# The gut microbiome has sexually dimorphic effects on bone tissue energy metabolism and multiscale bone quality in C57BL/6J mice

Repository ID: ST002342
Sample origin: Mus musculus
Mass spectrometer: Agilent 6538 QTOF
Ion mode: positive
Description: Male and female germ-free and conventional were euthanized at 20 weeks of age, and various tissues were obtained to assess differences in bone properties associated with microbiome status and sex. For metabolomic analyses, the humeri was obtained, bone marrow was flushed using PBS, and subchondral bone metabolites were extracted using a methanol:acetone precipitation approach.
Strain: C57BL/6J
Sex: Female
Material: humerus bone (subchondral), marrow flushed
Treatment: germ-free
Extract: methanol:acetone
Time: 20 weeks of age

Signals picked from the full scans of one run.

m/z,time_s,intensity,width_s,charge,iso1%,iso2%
233.072,40,2.4e3,39,-,-,-
104.958,41,2.8e3,25,-,-,-
431.060,41,1.9e3,40,-,-,-
349.176,41,1.7e3,23,-,-,-
366.956,41,1.4e3,26,-,-,-
267.090,43,1.2e3,15,-,-,-
298.965,44,2.9e3,8,-,-,-
274.058,44,2.2e3,12,-,-,-
203.026,44,1.8e3,8,-,-,-
245.106,44,1.8e3,10,-,-,-
136.045,44,1.5e3,16,-,-,-
203.061,45,1.5e3,8,-,-,-
172.112,51,9.8e3,5,-,-,-
425.281,51,7.8e3,5,-,-,-
679.427,52,9.1e3,5,-,-,-
839.580,112,9.9e3,8,-,-,-
303.959,119,9.5e3,14,-,-,-
139.104,119,9.2e3,15,-,-,-
451.242,120,9.6e3,10,-,-,-
166.128,126,8.6e3,26,-,-,-
498.868,129,8.6e3,8,-,-,-
430.880,130,9.4e3,5,-,-,-
130.104,133,8.2e3,18,-,-,-
284.179,134,7.6e3,12,-,-,-
283.172,135,9.5e3,12,-,-,-
498.868,144,9.7e3,5,-,-,-
702.831,145,9.6e3,15,-,-,-
770.812,145,8.4e3,8,-,-,-
600.860,149,9.1e3,10,-,-,-
551.305,149,8.4e3,5,-,-,-
349.475,150,7.6e3,8,-,-,-
379.913,152,9.2e3,5,-,-,-
515.882,152,8.6e3,5,-,-,-
298.340,154,8.5e3,11,-,-,-
305.300,157,9.1e3,8,-,-,-
498.891,158,8.3e3,7,-,-,-
108.077,171,1.0e4,16,-,-,-
329.018,171,8.9e3,10,-,-,-
1021.617,172,7.8e3,8,-,-,-
123.154,179,7.8e3,22,-,-,-
576.376,180,9.4e3,7,-,-,-
541.841,184,9.6e3,16,-,-,-
291.133,184,9.4e3,14,-,-,-
291.139,186,9.7e3,12,-,-,-
627.308,187,9.3e3,16,-,-,-
459.270,187,7.2e3,7,-,-,-
518.841,190,9.7e3,10,-,-,-
243.936,193,9.1e3,16,-,-,-
234.976,193,8.6e3,10,-,-,-
671.337,193,7.8e3,16,-,-,-
104.147,195,7.9e3,14,-,-,-
226.152,197,9.4e3,59,-,-,-
584.377,198,8.2e3,7,-,-,-
453.164,198,6.0e3,5,-,-,-
316.157,201,7.6e3,18,-,-,-
423.211,201,7.4e3,7,-,-,-
200.950,202,8.9e3,11,-,-,-
547.840,202,8.0e3,16,-,-,-
540.878,202,6.9e3,7,-,-,-
172.130,205,8.9e3,12,-,-,-
164.139,205,6.0e3,11,-,-,-
1061.668,206,7.6e3,12,-,-,-
1105.693,208,8.5e3,10,1,65,-
176.141,208,7.3e3,12,-,-,-
258.812,209,7.4e3,8,-,-,-
138.904,209,4.3e3,7,-,-,-
222.864,212,5.5e3,27,-,-,-
398.735,212,4.2e3,8,-,-,-
262.196,213,9.6e3,11,-,-,-
113.079,213,6.7e3,5,-,-,-
158.149,213,4.7e3,12,-,-,-
272.787,214,6.6e3,10,-,-,-
270.792,214,5.9e3,11,-,-,-
286.765,214,3.8e3,14,-,-,-
107.070,216,6.1e3,16,-,-,-
106.062,216,3.9e3,10,-,-,-
814.378,216,3.5e3,7,-,-,-
288.765,217,6.8e3,14,-,-,-
116.887,218,8.7e3,29,-,-,-
290.760,218,4.1e3,8,-,-,-
627.265,220,7.4e3,10,-,-,-
574.815,220,5.0e3,12,-,-,-
304.735,220,4.8e3,8,-,-,-
430.685,220,3.3e3,11,-,-,-
204.118,224,7.0e3,25,-,-,-
104.648,225,6.5e3,18,-,-,-
104.687,225,5.7e3,7,-,-,-
625.350,225,5.2e3,7,-,-,-
105.179,228,5.4e3,11,-,-,-
104.890,228,3.3e3,11,-,-,-
104.641,229,6.6e3,11,-,-,-
238.836,229,4.7e3,25,-,-,-
104.872,229,2.8e3,11,-,-,-
596.835,231,9.9e3,14,-,-,-
595.850,231,6.7e3,12,-,-,-
1169.666,231,4.3e3,7,-,-,-
604.318,232,7.9e3,8,-,-,-
254.810,232,5.5e3,18,-,-,-
184.089,232,5.4e3,14,-,-,-
681.323,233,6.1e3,8,-,-,-
